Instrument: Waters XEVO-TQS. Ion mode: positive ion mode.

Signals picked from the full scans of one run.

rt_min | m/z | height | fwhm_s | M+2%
5.83 | 145.725 | 1.1e7 | 80 | -
5.83 | 99.679 | 8.8e6 | 75 | -
5.83 | 178.257 | 8.2e6 | 110 | -
5.83 | 293.585 | 7.4e6 | 61 | -
5.83 | 74.382 | 6.8e6 | 80 | -
5.83 | 99.615 | 6.4e6 | 92 | -
5.83 | 217.320 | 6.0e6 | 24 | -
5.83 | 311.066 | 5.6e6 | 24 | -
5.83 | 217.064 | 5.1e6 | 29 | -
5.83 | 236.595 | 4.9e6 | 16 | -
5.86 | 292.945 | 1.3e7 | 57 | -
5.86 | 178.129 | 9.2e6 | 120 | -
5.86 | 74.126 | 9.1e6 | 71 | -
5.86 | 74.318 | 8.3e6 | 73 | -
5.86 | 178.065 | 7.7e6 | 110 | -
5.86 | 217.000 | 6.4e6 | 29 | -
5.86 | 226.990 | 5.2e6 | 31 | -
5.86 | 170.701 | 4.6e6 | 20 | -
5.86 | 148.031 | 4.6e6 | 27 | -
5.86 | 148.223 | 4.5e6 | 22 | -
5.86 | 216.744 | 4.4e6 | 20 | -
5.86 | 311.002 | 4.4e6 | 14 | -
5.90 | 329.059 | 1.7e7 | 14 | -
5.90 | 329.315 | 1.5e7 | 12 | -
5.90 | 329.187 | 1.5e7 | 8 | -
5.90 | 172.046 | 1.4e7 | 10 | -
5.90 | 328.931 | 1.4e7 | 8 | -
5.90 | 171.982 | 1.3e7 | 10 | -
5.90 | 329.571 | 1.3e7 | 8 | -
5.90 | 172.110 | 1.3e7 | 10 | -
5.90 | 171.918 | 1.1e7 | 18 | -
5.90 | 172.366 | 1.0e7 | 10 | -
5.90 | 99.743 | 9.5e6 | 63 | -
5.90 | 171.790 | 9.1e6 | 8 | -
5.90 | 172.174 | 8.8e6 | 8 | -
5.90 | 178.386 | 7.8e6 | 67 | -
5.90 | 73.741 | 6.1e6 | 41 | -
5.90 | 217.384 | 5.2e6 | 22 | -
5.90 | 216.872 | 4.4e6 | 20 | -
5.93 | 329.251 | 1.5e7 | 10 | -
5.93 | 329.123 | 1.4e7 | 10 | -
5.93 | 328.995 | 1.4e7 | 14 | -
5.93 | 329.379 | 1.4e7 | 10 | -
5.93 | 293.009 | 1.2e7 | 47 | -
5.93 | 328.867 | 1.1e7 | 8 | -
5.93 | 182.484 | 6.0e6 | 35 | -
5.93 | 171.341 | 5.9e6 | 37 | -
5.93 | 182.548 | 5.2e6 | 24 | -
5.96 | 100.064 | 1.2e7 | 80 | -
5.96 | 182.292 | 6.6e6 | 86 | -
5.96 | 171.085 | 5.6e6 | 35 | -
5.96 | 238.964 | 4.6e6 | 20 | -
5.96 | 326.882 | 4.5e6 | 10 | -
5.96 | 199.262 | 3.8e6 | 14 | -
6.00 | 214.183 | 1.4e7 | 6 | -
6.00 | 99.999 | 1.2e7 | 71 | -
6.00 | 100.256 | 1.2e7 | 90 | -
6.00 | 182.356 | 6.9e6 | 27 | -
6.00 | 181.972 | 6.7e6 | 88 | -
6.00 | 56.001 | 6.1e6 | 31 | -
6.00 | 102.241 | 5.4e6 | 12 | -
6.00 | 88.151 | 4.8e6 | 31 | -
6.00 | 88.023 | 4.4e6 | 10 | -
6.03 | 213.990 | 1.4e7 | 12 | -
6.03 | 74.190 | 8.7e6 | 67 | -
6.03 | 102.049 | 6.2e6 | 18 | -
6.03 | 194.075 | 5.6e6 | 12 | -
6.03 | 74.446 | 4.8e6 | 16 | -
6.03 | 199.454 | 4.2e6 | 14 | -
6.07 | 147.519 | 9.8e6 | 100 | -
6.07 | 171.149 | 7.3e6 | 37 | -
6.07 | 170.957 | 6.2e6 | 39 | -
6.07 | 171.213 | 6.1e6 | 29 | -
6.07 | 55.745 | 5.8e6 | 12 | -
6.07 | 171.405 | 5.5e6 | 29 | -
6.07 | 144.124 | 4.9e6 | 10 | -
6.07 | 294.546 | 4.8e6 | 14 | -
6.07 | 122.927 | 4.7e6 | 10 | -
6.07 | 222.123 | 4.3e6 | 20 | -
6.10 | 460.190 | 2.7e7 | 10 | -
6.10 | 460.126 | 2.5e7 | 8 | -
6.10 | 460.318 | 2.2e7 | 10 | -
6.10 | 460.702 | 1.8e7 | 8 | -
6.10 | 239.221 | 6.1e6 | 12 | -
6.10 | 56.065 | 5.5e6 | 31 | -
6.10 | 362.611 | 4.9e6 | 8 | -
6.13 | 459.998 | 2.2e7 | 8 | -
6.13 | 460.254 | 2.2e7 | 8 | -
6.13 | 460.062 | 2.2e7 | 8 | -
6.13 | 459.742 | 2.1e7 | 8 | -
6.13 | 459.934 | 2.1e7 | 8 | -
6.13 | 460.446 | 2.0e7 | 8 | -
6.13 | 459.870 | 2.0e7 | 8 | -
6.13 | 147.454 | 2.0e7 | 108 | -
6.13 | 460.382 | 1.9e7 | 8 | -
6.13 | 459.806 | 1.8e7 | 8 | -
6.13 | 460.638 | 1.7e7 | 8 | -
6.13 | 460.510 | 1.6e7 | 8 | -
6.13 | 460.574 | 1.4e7 | 8 | -
6.13 | 145.597 | 1.3e7 | 77 | -
6.13 | 359.730 | 9.0e6 | 29 | -
6.13 | 360.050 | 8.7e6 | 27 | -
6.13 | 359.986 | 8.4e6 | 27 | -
6.13 | 359.922 | 8.2e6 | 29 | -
6.13 | 138.425 | 6.8e6 | 14 | -
6.13 | 361.779 | 5.4e6 | 14 | -
6.13 | 362.803 | 5.0e6 | 14 | -
6.17 | 146.430 | 2.6e7 | 102 | -
6.17 | 361.651 | 9.4e6 | 16 | -
6.17 | 179.602 | 7.9e6 | 20 | -
6.17 | 97.502 | 7.9e6 | 18 | -
6.17 | 359.858 | 7.4e6 | 29 | -
6.17 | 461.214 | 5.9e6 | 10 | -
6.20 | 358.449 | 2.4e7 | 18 | -
6.20 | 359.538 | 2.3e7 | 18 | -
6.20 | 98.078 | 1.6e7 | 14 | -
6.20 | 97.758 | 1.4e7 | 18 | -
6.20 | 97.694 | 1.3e7 | 22 | -
6.20 | 98.206 | 1.2e7 | 16 | -
6.27 | 524.536 | 1.0e8 | 8 | -
6.27 | 524.472 | 9.8e7 | 8 | -
6.30 | 745.861 | 1.0e8 | 6 | -
6.30 | 789.779 | 1.0e8 | 6 | -
6.30 | 490.986 | 1.0e8 | 8 | -
6.30 | 447.897 | 1.0e8 | 6 | -
6.30 | 745.989 | 1.0e8 | 6 | -
6.30 | 655.719 | 1.0e8 | 10 | -
6.30 | 745.925 | 1.0e8 | 6 | -
6.30 | 790.035 | 9.8e7 | 8 | -
6.30 | 787.795 | 9.8e7 | 6 | -
6.30 | 446.936 | 9.5e7 | 8 | -
6.30 | 425.359 | 9.3e7 | 6 | -
6.30 | 492.075 | 9.2e7 | 8 | -
6.30 | 490.858 | 9.0e7 | 8 | -
6.30 | 447.961 | 8.9e7 | 6 | -
6.30 | 790.099 | 8.7e7 | 6 | -
6.30 | 446.872 | 8.7e7 | 8 | -
6.30 | 789.843 | 8.5e7 | 6 | -
6.30 | 789.971 | 8.4e7 | 6 | -
6.30 | 446.808 | 8.0e7 | 6 | -
6.30 | 490.794 | 7.3e7 | 8 | -
6.30 | 790.163 | 6.9e7 | 6 | -
6.30 | 446.744 | 6.1e7 | 6 | -
6.34 | 474.084 | 1.1e8 | 14 | -
6.34 | 474.020 | 1.0e8 | 12 | -
6.34 | 513.139 | 1.0e8 | 8 | -
6.34 | 535.548 | 1.0e8 | 8 | -
6.34 | 513.075 | 1.0e8 | 8 | -
6.34 | 535.676 | 1.0e8 | 8 | -
6.34 | 474.148 | 1.0e8 | 12 | -
6.34 | 535.612 | 9.9e7 | 8 | -
6.34 | 473.956 | 9.8e7 | 14 | -
6.34 | 535.484 | 9.8e7 | 8 | -
6.34 | 833.825 | 9.7e7 | 10 | -
6.34 | 473.827 | 9.4e7 | 12 | -
6.34 | 473.892 | 9.4e7 | 14 | -
6.34 | 514.036 | 8.8e7 | 8 | -
6.34 | 535.292 | 8.8e7 | 8 | -
6.34 | 535.804 | 8.7e7 | 8 | -
6.34 | 535.740 | 8.7e7 | 8 | -
6.34 | 833.889 | 8.7e7 | 8 | -
6.34 | 512.883 | 8.6e7 | 10 | -
6.34 | 834.209 | 7.8e7 | 8 | -
6.34 | 535.932 | 7.7e7 | 8 | -
6.34 | 535.164 | 7.5e7 | 8 | -
6.34 | 535.100 | 6.8e7 | 8 | -
6.37 | 138.937 | 7.2e7 | 39 | -
6.37 | 138.873 | 7.1e7 | 39 | -
6.37 | 139.001 | 7.0e7 | 37 | -
6.37 | 139.129 | 6.7e7 | 39 | -
6.37 | 139.193 | 6.6e7 | 39 | -
6.37 | 138.809 | 6.3e7 | 43 | -
6.37 | 138.745 | 6.3e7 | 39 | -
6.37 | 138.681 | 5.8e7 | 39 | -
6.37 | 125.937 | 3.6e7 | 35 | -
6.37 | 125.873 | 3.6e7 | 27 | -
6.37 | 126.129 | 3.5e7 | 31 | -
6.37 | 125.745 | 3.4e7 | 31 | -
6.37 | 126.065 | 3.4e7 | 35 | -
6.41 | 166.602 | 1.0e8 | 37 | -
6.41 | 166.538 | 7.7e7 | 35 | -
6.41 | 139.321 | 4.9e7 | 37 | -
6.41 | 208.227 | 4.6e7 | 22 | -
6.41 | 139.385 | 4.0e7 | 39 | -
6.41 | 167.499 | 3.8e7 | 35 | -
6.41 | 255.806 | 2.4e7 | 18 | -
6.41 | 255.870 | 2.3e7 | 27 | -
6.41 | 255.998 | 2.2e7 | 12 | -
6.41 | 256.062 | 2.2e7 | 20 | -
6.41 | 255.934 | 2.1e7 | 20 | -
6.41 | 255.614 | 2.1e7 | 20 | -
6.41 | 98.078 | 2.1e7 | 22 | -
6.41 | 98.014 | 2.0e7 | 12 | -
6.41 | 255.678 | 1.9e7 | 12 | -
6.41 | 256.254 | 1.9e7 | 12 | -
6.41 | 255.742 | 1.8e7 | 12 | -
6.41 | 255.549 | 1.7e7 | 24 | -
6.44 | 167.371 | 1.0e8 | 35 | -
6.44 | 139.065 | 6.4e7 | 39 | -
6.44 | 139.257 | 5.4e7 | 39 | -
